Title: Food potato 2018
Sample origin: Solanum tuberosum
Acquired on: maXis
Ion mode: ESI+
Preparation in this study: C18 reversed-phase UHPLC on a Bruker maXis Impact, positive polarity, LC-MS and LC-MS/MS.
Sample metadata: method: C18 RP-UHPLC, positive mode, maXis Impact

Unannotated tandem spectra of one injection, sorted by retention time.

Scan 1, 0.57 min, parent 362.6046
127.035 <62>
134.095 <29>
135.098 <20>
139.038 <48>
167.034 <100>
186.105 <27>
198.113 <15>
216.115 <16>
230.094 <13>
236.101 <14>
324.162 <13>
344.161 <20>
345.139 <15>
360.159 <13>

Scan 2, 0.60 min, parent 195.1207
96.043 <6>
106.065 <4>
108.046 <5>
117.068 <4>
118.063 <7>
119.071 <13>
132.080 <11>
133.087 <6>
134.095 <100>
135.042 <4>
135.095 <6>
161.106 <15>
177.104 <4>
193.132 <6>

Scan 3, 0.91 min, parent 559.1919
144.080 <2>
146.059 <11>
159.091 <4>
188.070 <100>
189.073 <13>
205.096 <27>
206.099 <3>

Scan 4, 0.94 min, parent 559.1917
144.079 <2>
146.059 <10>
159.090 <3>
188.070 <100>
189.073 <11>
205.096 <27>
206.099 <3>

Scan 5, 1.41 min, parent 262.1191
134.094 <16>
141.065 <14>
142.062 <43>
158.062 <15>
161.108 <26>
170.059 <100>
179.081 <15>
188.072 <33>
201.101 <16>
203.119 <35>
219.112 <22>
229.129 <22>
245.126 <26>
247.147 <16>

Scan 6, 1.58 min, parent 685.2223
139.038 <9>
141.054 <6>
144.079 <94>
145.075 <5>
153.052 <5>
167.033 <13>
188.069 <3>
205.013 <4>
217.096 <100>
218.097 <14>
289.071 <4>
307.081 <76>
308.083 <16>
531.317 <3>

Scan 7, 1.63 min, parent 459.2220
112.112 <14>
123.043 <83>
129.140 <16>
137.057 <11>
163.038 <16>
165.053 <13>
184.136 <12>
222.111 <100>
223.113 <19>
266.161 <50>
293.185 <55>
294.186 <15>
310.215 <16>
367.268 <32>

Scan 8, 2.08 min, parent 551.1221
135.043 <9>
145.026 <6>
163.038 <100>
164.042 <10>
195.109 <5>
231.017 <6>
249.026 <6>
255.016 <4>
273.027 <7>
387.055 <4>
393.051 <6>
405.074 <4>
411.061 <14>
429.069 <16>

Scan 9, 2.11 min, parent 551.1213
135.042 <7>
145.025 <6>
163.038 <100>
164.041 <11>
231.015 <6>
249.028 <5>
255.015 <3>
273.025 <8>
387.052 <4>
393.050 <5>
405.065 <4>
411.057 <19>
429.067 <16>
447.081 <3>

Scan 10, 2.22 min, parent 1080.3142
163.037 <100>
164.041 <10>
355.101 <35>
356.103 <7>
374.077 <2>
377.083 <36>
378.086 <3>
747.142 <4>

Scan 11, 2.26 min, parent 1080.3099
163.037 <100>
164.041 <9>
165.042 <4>
355.102 <33>
356.108 <8>
374.074 <6>
377.083 <83>
378.086 <7>
551.117 <9>
747.142 <6>

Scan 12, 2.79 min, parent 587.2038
133.060 <2>
147.042 <100>
148.045 <9>
165.058 <2>
194.043 <8>
211.069 <47>
212.072 <5>
213.088 <5>
241.078 <3>
259.090 <44>
260.093 <7>
277.101 <8>
293.099 <37>
294.103 <6>

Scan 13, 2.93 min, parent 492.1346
83.048 <2>
111.043 <3>
147.042 <100>
148.045 <10>
213.088 <3>
293.099 <28>
294.104 <4>
409.077 <2>

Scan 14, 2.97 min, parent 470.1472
84.043 <28>
130.049 <100>
147.042 <81>
163.037 <40>
177.028 <20>
187.105 <18>
208.059 <48>
220.095 <42>
222.068 <32>
238.070 <20>
253.033 <28>
308.196 <23>
336.070 <24>
355.075 <22>

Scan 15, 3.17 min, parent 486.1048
144.978 <4>
147.041 <16>
167.029 <3>
177.053 <4>
203.020 <5>
253.036 <4>
271.048 <4>
295.045 <8>
302.037 <7>
317.061 <100>
318.068 <15>
321.062 <5>
323.039 <3>
349.058 <3>

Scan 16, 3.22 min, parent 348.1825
100.076 <6>
112.110 <8>
123.042 <100>
124.048 <5>
129.134 <4>
165.052 <9>
222.109 <72>
223.112 <8>
229.131 <3>
293.184 <26>

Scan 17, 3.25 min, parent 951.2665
147.042 <69>
148.046 <7>
167.032 <33>
209.042 <58>
210.045 <6>
275.088 <4>
293.099 <63>
294.102 <10>
317.062 <33>
318.065 <6>
335.073 <100>
336.076 <18>
359.073 <4>
479.114 <5>

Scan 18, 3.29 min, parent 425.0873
119.048 <10>
137.094 <17>
147.041 <100>
147.078 <8>
148.044 <9>
161.094 <41>
165.089 <25>
189.090 <8>
207.097 <13>
225.105 <11>
232.973 <10>
250.983 <15>
268.995 <17>
287.004 <26>

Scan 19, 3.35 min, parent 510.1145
119.048 <23>
120.080 <16>
129.100 <23>
147.042 <100>
148.044 <21>
159.088 <64>
176.105 <15>
221.124 <32>
245.063 <24>
245.089 <34>
331.075 <25>
337.030 <43>
346.076 <15>
409.039 <20>

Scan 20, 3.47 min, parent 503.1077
109.100 <11>
129.101 <10>
147.041 <42>
167.031 <100>
168.035 <16>
177.052 <12>
193.156 <15>
211.165 <20>
219.015 <18>
222.991 <12>
237.024 <11>
259.008 <11>
367.039 <11>
403.052 <14>

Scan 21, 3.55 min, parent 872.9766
129.099 <15>
147.041 <9>
147.074 <6>
246.146 <6>
293.101 <6>
317.057 <4>
326.171 <4>
456.278 <6>
570.317 <4>
766.404 <4>
868.496 <5>
869.500 <100>
870.501 <33>
872.977 <40>

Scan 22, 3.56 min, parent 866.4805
129.101 <2>
145.047 <1>
147.041 <5>
159.087 <1>
293.100 <3>
317.063 <3>
331.072 <1>
863.962 <3>
864.465 <5>
866.480 <100>

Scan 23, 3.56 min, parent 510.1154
119.048 <8>
147.041 <100>
148.043 <9>
149.020 <14>
185.008 <11>
203.017 <20>
219.013 <13>
237.025 <26>
239.021 <8>
257.030 <13>
261.074 <17>
289.068 <48>
349.053 <8>
363.056 <10>

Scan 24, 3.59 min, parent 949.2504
147.043 <15>
148.044 <3>
293.098 <10>
294.102 <3>
301.066 <6>
317.062 <5>
331.078 <100>
332.081 <19>
441.079 <3>
493.131 <14>
494.133 <4>
785.218 <17>
786.229 <8>
947.264 <9>

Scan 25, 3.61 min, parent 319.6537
123.042 <100>
124.046 <7>
165.053 <13>
177.054 <5>
222.111 <23>
236.125 <4>
293.182 <4>

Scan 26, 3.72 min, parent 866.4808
110.069 <3>
145.047 <3>
159.089 <1>
163.058 <1>
199.166 <2>
377.151 <2>
448.187 <1>
563.212 <2>
701.828 <1>
863.523 <1>
863.726 <2>
863.934 <2>
864.332 <1>
866.479 <100>

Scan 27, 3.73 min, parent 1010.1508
110.069 <16>
120.079 <10>
147.042 <55>
159.088 <13>
177.051 <8>
209.099 <9>
275.091 <10>
293.097 <66>
324.124 <14>
860.439 <7>
1006.499 <95>
1007.503 <100>
1008.504 <29>
1010.149 <14>

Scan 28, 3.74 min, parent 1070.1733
110.069 <36>
159.090 <21>
324.128 <13>
349.159 <22>
377.153 <51>
420.195 <11>
429.294 <22>
448.188 <24>
563.214 <75>
564.214 <19>
1065.666 <14>
1065.918 <12>
1066.167 <10>
1070.173 <100>

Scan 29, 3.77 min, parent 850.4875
159.087 <1>
435.163 <1>
563.214 <1>
564.218 <1>
850.487 <100>

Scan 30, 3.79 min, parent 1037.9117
110.070 <15>
120.079 <11>
130.063 <10>
159.090 <18>
175.104 <10>
221.101 <66>
249.096 <100>
250.098 <13>
320.132 <33>
321.135 <10>
435.158 <84>
436.162 <18>
1019.148 <9>
1037.911 <76>
